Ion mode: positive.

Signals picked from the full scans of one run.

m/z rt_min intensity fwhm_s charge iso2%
558.092 0.95 5.6e1 3 - -
134.048 0.95 5.5e1 13 - -
146.092 0.95 5.3e1 3 - -
322.087 0.95 4.7e1 3 - -
381.636 0.95 4.5e1 3 - -
1409.443 0.95 4.4e1 2 - -
645.168 0.95 4.1e1 4 - -
631.157 0.95 3.2e1 3 - -
414.045 0.95 3.1e1 2 - -
157.009 0.95 2.9e1 4 - -
247.045 0.96 6.7e1 12 - -
134.043 0.96 6.5e1 7 - -
354.105 0.96 3.3e1 3 - -
397.050 0.96 2.4e1 5 - -
120.065 0.96 1.7e1 3 - -
799.127 0.96 6.0e1 4 - -
837.136 0.96 4.7e1 3 - -
1543.356 0.96 4.5e1 4 - -
805.179 0.96 4.1e1 5 - -
775.138 0.96 3.5e1 3 - -
874.083 0.96 2.9e1 6 - -
306.007 0.96 1.8e1 4 - -
553.056 0.97 5.4e1 4 - -
836.123 0.97 2.7e1 5 - -
184.074 0.97 2.3e1 6 - -
482.040 0.97 2.3e1 3 - -
537.082 0.99 1.4e1 2 - -
275.990 1.00 3.8e1 5 - -
499.112 1.00 3.4e1 7 - -
279.043 1.00 3.0e1 3 - -
105.112 1.00 1.6e1 5 - -
106.053 1.00 1.5e1 5 - -
499.119 1.01 3.9e1 5 - -
591.012 1.01 1.8e1 6 - -
577.101 1.01 1.3e1 4 - -
486.018 1.01 1.3e1 4 - -
776.100 1.01 2.8e1 4 - -
174.888 1.02 2.7e1 2 - -
463.066 1.02 1.8e1 5 - -
222.938 1.03 2.9e1 3 - -
230.996 1.04 3.0e1 7 - -
489.190 1.04 2.1e1 4 - -
613.147 1.04 1.7e1 3 - -
145.050 1.05 2.4e1 4 - -
494.017 1.06 2.0e1 5 - -
543.131 1.07 3.3e1 3 - -
335.055 1.07 2.0e1 3 - -
157.010 1.08 2.2e1 5 - -
322.964 1.09 1.6e1 4 - -
277.033 1.10 7.6e1 6 - -
307.075 1.10 2.5e1 5 - -
368.006 1.11 1.5e1 5 - -
277.973 1.12 5.4e1 6 - -
130.050 1.12 5.3e1 14 - -
305.990 1.12 1.4e1 4 - -
321.961 1.12 1.9e1 3 - -
243.988 1.12 1.5e1 3 - -
141.017 1.14 1.5e1 6 - -
169.013 1.15 5.7e1 8 - -
495.022 1.15 2.3e1 4 - -
227.017 1.15 2.1e1 3 - -
143.035 1.16 2.6e1 8 - -
102.054 1.16 1.7e1 4 - -
383.086 1.18 5.8e1 6 - -
275.991 1.19 2.4e1 3 - -
276.120 1.20 7.5e1 5 - -
147.074 1.21 2.9e1 12 - -
138.058 1.23 1.8e1 3 - -
141.959 1.24 3.0e1 3 - -
114.970 1.24 1.7e1 3 - -
130.963 1.25 1.4e1 3 - -
277.104 1.27 6.9e1 3 - -
514.117 1.27 3.0e1 4 - -
247.037 1.27 2.4e1 3 - -
259.963 1.27 1.7e1 4 - -
158.962 1.28 2.3e1 4 - -
152.058 1.29 4.2e1 3 - -
275.995 1.29 2.4e1 4 - -
169.991 1.30 1.4e1 4 - -
356.157 1.31 3.5e1 4 - -
130.084 1.31 2.2e1 3 - -
136.061 1.32 5.1e1 3 - -
364.068 1.33 7.7e1 4 - -
242.988 1.33 4.2e1 4 - -
396.040 1.33 2.2e1 3 - -
338.099 1.33 1.5e1 5 - -
124.040 1.34 4.3e1 3 - -
141.962 1.34 3.7e1 5 - -
169.009 1.34 2.7e1 4 - -
128.953 1.34 1.9e1 4 - -
113.026 1.34 1.7e1 5 - -
141.959 1.37 3.2e1 4 - -
382.081 1.37 3.0e1 5 - -
130.968 1.37 2.1e1 4 - -
113.965 1.38 1.9e1 18 - -
118.083 1.38 1.5e1 4 - -
127.041 1.39 1.9e1 15 - -
435.962 1.40 2.8e1 4 - -
451.983 1.40 1.4e1 5 - -
191.022 1.40 2.1e1 4 - -
134.039 1.40 1.9e1 3 - -
287.974 1.41 2.5e1 3 - -
451.989 1.41 2.0e1 5 - -
115.038 1.41 1.7e1 7 - -
152.052 1.41 1.6e1 3 - -
102.053 1.41 1.5e1 2 - -
419.966 1.42 4.8e1 5 - -
148.061 1.42 4.7e1 14 - -
130.051 1.42 2.6e1 9 - -
145.017 1.42 1.9e1 4 - -
152.058 1.44 1.9e1 3 - -
308.092 1.45 1.9e1 3 - -
185.000 1.47 1.9e1 5 - -
449.975 1.48 6.7e1 7 - -
113.024 1.48 5.7e1 7 - -
431.944 1.48 2.4e1 4 - -
143.034 1.49 5.3e1 8 - -
125.021 1.49 4.4e1 5 - -
263.956 1.49 3.6e1 3 - -
130.966 1.49 1.9e1 7 - -
123.011 1.49 1.7e1 8 - -
222.061 1.50 5.9e1 7 - -
141.020 1.50 4.5e1 7 - -
227.019 1.50 4.4e1 5 - -
462.978 1.50 4.3e1 3 - -
348.072 1.50 2.9e1 4 - -
452.988 1.50 2.8e1 4 - -
158.964 1.50 2.5e1 8 - -
407.027 1.51 2.2e1 5 - -
450.983 1.51 5.5e1 8 - -
440.982 1.51 5.2e1 7 - -
544.068 1.51 2.4e1 5 - -
446.972 1.52 1.4e1 4 - -
193.035 1.53 1.3e1 6 - -
157.011 1.54 5.7e1 6 - -
230.990 1.54 5.1e1 10 - -
439.990 1.54 4.5e1 5 - -
111.009 1.55 6.7e1 9 - -
381.075 1.55 5.3e1 7 - -
277.035 1.55 3.7e1 5 - -
409.033 1.55 3.3e1 6 - -
157.016 1.56 6.7e1 5 - -
175.023 1.56 4.2e1 12 - -
147.027 1.56 4.1e1 5 - -
201.960 1.56 3.8e1 4 - -
409.022 1.56 2.7e1 5 - -
451.994 1.57 1.6e1 5 - -
143.955 1.57 1.6e1 3 - -
128.954 1.62 2.7e1 6 - -
130.966 1.62 2.3e1 2 - -
544.137 1.63 1.8e1 6 - -
163.094 1.63 1.4e1 6 - -
337.596 1.67 2.6e1 6 - -
117.940 1.68 1.5e1 7 - -
166.065 1.70 3.5e1 3 - -
307.084 1.70 1.7e1 8 - -
127.036 1.71 1.6e1 7 - -
141.959 1.73 5.0e1 14 - -
128.949 1.73 2.9e1 4 - -
121.067 1.73 2.3e1 4 - -
170.083 1.73 2.7e1 6 - -
158.963 1.75 4.7e1 11 - -
124.049 1.76 4.6e1 3 - -
129.021 1.76 1.6e1 4 - -
182.084 1.77 3.9e1 5 - -
292.132 1.77 2.0e1 3 - -
143.036 1.77 2.0e1 4 - -
166.060 1.78 7.7e1 5 - -
121.065 1.78 5.0e1 3 - -
127.040 1.78 1.6e1 7 - -
187.106 1.78 1.3e1 3 - -
360.141 1.78 1.6e1 3 - -
141.961 1.79 4.8e1 4 - -
385.089 1.79 4.8e1 3 - -
696.076 1.79 3.6e1 3 1 -
538.125 1.79 3.2e1 5 - -
290.577 1.79 1.6e1 6 - -
313.573 1.80 2.4e1 2 - -
278.570 1.80 2.1e1 3 - -
613.162 1.80 1.8e1 4 - -
344.098 1.80 1.5e1 3 - -
186.957 1.80 1.5e1 7 - -
114.974 1.80 1.4e1 4 - -
130.967 1.82 3.3e1 8 - -
229.154 1.85 6.5e1 6 - -
385.122 1.85 1.9e1 3 - -
119.048 1.86 4.8e1 3 - -
355.071 1.87 7.5e1 4 - -
666.069 1.87 3.7e1 3 - -
298.570 1.88 4.6e1 4 - -
113.964 1.88 4.0e1 19 - -
290.979 1.88 3.6e1 5 - -
275.564 1.88 2.1e1 3 - -
347.051 1.88 1.9e1 4 - -
148.051 1.88 1.8e1 4 - -
361.006 1.88 1.6e1 3 - -
275.012 1.88 1.5e1 4 - -
538.119 1.89 5.3e1 3 - -
189.955 1.89 4.9e1 4 - -
219.138 1.89 4.3e1 3 - -
